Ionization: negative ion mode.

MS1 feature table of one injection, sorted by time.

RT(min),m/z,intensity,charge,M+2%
13.29,145.930,1.2e1,-,-
13.29,199.803,9.1e0,-,-
13.30,125.874,1.0e1,-,-
13.31,184.872,6.1e0,-,-
13.31,187.851,5.7e0,-,-
13.31,101.917,3.0e0,-,-
13.32,172.829,1.6e1,-,-
13.32,134.989,8.1e0,-,-
13.32,183.021,7.1e0,-,-
13.33,125.927,1.8e1,-,-
13.33,272.787,1.5e1,-,-
13.33,128.928,7.1e0,-,-
13.34,174.827,8.1e0,-,-
13.34,178.979,6.1e0,-,-
13.34,138.894,5.1e0,-,-
13.34,137.010,2.3e1,-,-
13.34,162.984,9.8e0,-,-
13.34,270.873,5.1e0,-,-
13.36,125.929,2.4e1,-,-
13.36,200.854,1.8e1,-,-
13.36,401.806,3.0e0,-,-
13.37,199.850,2.8e1,-,-
13.37,429.807,8.2e0,-,-
13.37,518.967,7.1e0,-,-
13.37,171.873,5.4e0,-,-
13.38,118.932,1.5e1,-,-
13.38,101.931,1.4e1,-,-
13.38,153.873,9.1e0,-,-
13.39,405.270,2.8e1,-,-
13.40,162.842,1.4e1,-,-
13.40,163.868,1.2e1,-,-
13.40,112.984,1.0e1,-,-
13.41,102.938,1.2e1,-,-
13.42,174.862,1.7e1,-,-
13.42,114.935,1.7e1,-,-
13.43,486.290,2.1e1,-,-
13.43,125.871,1.2e1,-,-
13.43,176.859,7.1e0,-,-
13.43,103.914,5.1e0,-,-
13.44,263.163,1.0e1,-,-
